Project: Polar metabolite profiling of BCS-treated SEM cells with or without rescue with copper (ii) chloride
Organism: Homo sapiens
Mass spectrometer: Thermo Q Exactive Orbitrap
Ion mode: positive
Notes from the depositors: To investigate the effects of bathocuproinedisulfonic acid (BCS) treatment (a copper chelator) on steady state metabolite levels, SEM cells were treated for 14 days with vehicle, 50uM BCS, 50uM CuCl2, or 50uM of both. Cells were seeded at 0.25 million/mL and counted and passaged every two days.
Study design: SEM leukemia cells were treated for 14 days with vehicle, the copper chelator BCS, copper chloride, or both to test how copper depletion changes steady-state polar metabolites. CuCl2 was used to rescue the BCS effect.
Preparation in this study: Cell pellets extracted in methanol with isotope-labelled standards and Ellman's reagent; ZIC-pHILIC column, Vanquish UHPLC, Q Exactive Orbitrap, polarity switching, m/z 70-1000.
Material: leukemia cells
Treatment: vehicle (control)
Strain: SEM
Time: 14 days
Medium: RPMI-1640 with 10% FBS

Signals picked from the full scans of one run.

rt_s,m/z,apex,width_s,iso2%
349,127.050,1.6e5,9,-
351,350.002,5.6e5,93,-
351,141.066,5.6e5,7,-
351,199.983,3.9e5,16,-
351,309.126,1.9e5,7,-
351,213.087,1.5e5,10,-
351,168.065,1.5e5,12,-
351,156.065,1.5e5,15,-
351,123.055,1.5e5,17,-
351,362.156,9.0e4,54,-
351,433.014,7.3e4,6,-
351,140.107,6.5e4,13,-
352,243.050,7.4e5,68,-
352,491.982,7.2e5,48,-
352,631.798,3.0e5,9,-
352,217.118,2.7e5,16,-
352,381.990,1.8e5,13,-
352,581.008,1.6e5,6,-
352,245.065,1.6e5,28,-
352,230.066,1.1e5,18,-
352,202.144,7.6e4,25,-
352,282.115,7.2e4,10,-
354,153.042,5.1e5,12,-
354,280.102,4.0e5,13,-
354,227.055,2.5e5,13,-
354,140.016,2.1e5,98,-
354,178.050,1.9e5,13,-
354,302.989,1.8e5,66,-
354,122.006,1.7e5,41,-
354,209.092,1.7e5,15,-
354,106.086,1.4e5,10,-
354,378.101,1.4e5,6,-
354,672.827,1.3e5,7,-
354,262.092,1.0e5,35,-
354,195.088,9.7e4,17,-
354,870.939,9.1e4,16,-
354,214.071,9.0e4,38,-
354,301.048,8.4e4,9,-
355,232.081,6.8e5,47,-
355,348.993,4.6e5,23,-
355,346.978,3.8e5,101,-
355,150.001,2.2e5,53,-
355,132.096,1.6e5,18,-
355,461.206,1.4e5,45,-
355,445.176,9.5e4,51,-
355,311.179,9.1e4,43,-
355,220.081,8.1e4,13,-
355,113.023,7.4e4,12,-
355,140.034,7.2e4,13,-
355,764.984,6.8e4,15,-
355,117.465,5.6e4,7,-
356,158.117,5.5e5,19,-
356,353.004,3.3e5,51,-
356,273.108,2.1e5,48,-
356,127.073,1.8e5,15,-
356,271.095,1.1e5,43,-
356,211.097,1.0e5,157,-
356,187.060,1.0e5,69,-
356,314.146,8.8e4,136,-
356,401.986,8.0e4,72,-
356,102.091,7.8e4,85,-
356,419.112,7.7e4,20,-
356,684.196,7.3e4,13,-
358,310.110,2.4e5,47,-
358,223.060,2.3e5,12,-
358,732.999,2.2e5,48,-
358,760.577,1.8e5,41,-
358,383.216,1.4e5,63,-
358,137.096,8.2e4,74,-
358,215.066,7.7e4,46,-
358,217.082,7.6e4,16,-
358,192.066,7.6e4,9,-
358,96.044,7.0e4,28,-
358,274.274,6.8e4,12,-
358,81.045,6.4e4,25,-
358,171.145,5.6e4,9,-
359,788.610,2.6e5,40,-
359,185.044,2.2e5,47,-
359,139.124,2.0e5,13,-
359,358.367,1.7e5,139,-
359,212.091,1.4e5,13,-
359,294.115,1.4e5,56,-
359,664.454,1.3e5,62,-
359,448.232,1.1e5,50,-
359,115.075,1.1e5,138,-
359,136.076,8.8e4,48,-
359,235.154,7.8e4,15,-
359,168.008,7.5e4,22,-
359,123.014,6.8e4,37,-
359,123.092,6.5e4,10,-
359,253.180,6.5e4,10,-
359,146.081,6.0e4,10,-
361,176.139,6.9e5,15,-
361,132.106,2.5e5,16,-
361,170.007,2.3e5,41,-
361,293.041,2.1e5,65,-
361,174.076,1.6e5,39,-
361,72.044,1.1e5,37,-
361,116.071,1.0e5,26,-
361,365.205,1.0e5,60,-
361,188.092,8.1e4,43,-
361,522.251,7.4e4,74,-
361,758.213,6.9e4,10,-
361,125.060,6.3e4,15,-
362,169.015,3.5e5,47,-
362,83.060,2.4e5,150,-
362,369.001,1.4e5,77,-
362,231.097,1.4e5,37,-
362,172.170,1.1e5,101,-
362,136.105,8.4e4,18,-
362,168.069,8.0e4,37,-
362,301.088,7.8e4,72,-
362,213.094,7.0e4,18,-
362,388.341,6.9e4,10,-
362,117.070,6.8e4,13,-
362,187.097,6.6e4,10,-
364,353.166,5.0e5,23,-
364,263.076,2.4e5,35,-
364,830.903,2.0e5,47,-
364,381.160,2.0e5,16,-
364,219.057,1.9e5,57,-
364,80.049,1.5e5,22,-
364,194.085,1.4e5,38,-
364,394.169,1.3e5,16,-
364,182.190,1.2e5,26,-
364,486.026,1.2e5,19,-
364,536.094,9.6e4,9,-
364,560.044,9.1e4,13,-
364,165.091,7.5e4,55,-
364,261.242,7.0e4,69,-
365,138.122,1.9e5,16,-
365,320.023,1.6e5,32,-
365,123.080,1.3e5,63,-
365,193.134,1.3e5,48,-
365,168.090,1.1e5,20,-
365,234.149,9.9e4,65,-
365,595.956,7.8e4,32,-
365,127.039,7.2e4,24,-
365,316.176,6.3e4,18,-
365,154.050,6.2e4,25,-
367,162.076,5.8e5,23,-
367,173.044,5.7e5,34,-
367,132.097,3.1e5,19,-
367,91.107,2.5e5,16,-
367,139.125,2.4e5,19,-
367,502.243,1.8e5,54,-
367,818.926,1.3e5,35,-
367,168.138,1.2e5,53,-
367,74.087,1.2e5,16,-
367,211.169,1.2e5,66,-
367,253.155,1.2e5,56,-
367,154.086,1.1e5,86,-
367,132.109,1.1e5,12,-
367,339.035,1.1e5,78,-
367,240.142,1.1e5,56,-
367,173.128,1.0e5,28,-
367,227.103,9.4e4,40,-
367,326.105,9.4e4,38,-
367,109.101,9.1e4,68,-
367,484.253,9.1e4,43,-
367,786.593,9.0e4,37,-
367,139.127,8.8e4,10,-
367,227.139,8.5e4,22,-
367,86.099,8.5e4,6,-
367,137.112,7.8e4,9,-
367,402.965,7.8e4,29,-
367,131.086,7.7e4,18,-
367,116.107,7.6e4,29,-
367,169.050,7.4e4,15,-
367,832.901,7.2e4,19,-
367,226.071,6.7e4,19,-
367,197.117,6.0e4,10,-
367,305.058,5.7e4,9,-
368,199.181,2.4e5,195,-
368,90.547,2.1e5,34,-
368,133.099,1.7e5,18,-
368,400.242,1.4e5,48,-
368,227.183,1.4e5,43,-
368,133.072,1.3e5,10,-
368,789.613,1.2e5,51,-
368,252.997,1.0e5,146,-
368,421.321,8.4e4,19,-
368,401.186,7.4e4,10,-
368,293.174,6.8e4,51,-
368,87.104,6.7e4,16,-
368,90.659,6.7e4,23,-
370,374.143,2.2e5,21,-
370,229.199,1.8e5,72,-
370,363.026,1.4e5,38,-
370,216.086,1.1e5,22,-
370,313.175,1.1e5,63,-
370,217.107,1.0e5,72,-
370,245.194,1.0e5,41,-
370,216.196,9.1e4,12,-
370,336.325,8.2e4,57,-
370,250.988,8.0e4,63,-
370,177.112,6.5e4,16,-
370,185.154,6.2e4,32,-
370,462.146,5.9e4,10,-
371,79.021,1.1e5,143,-
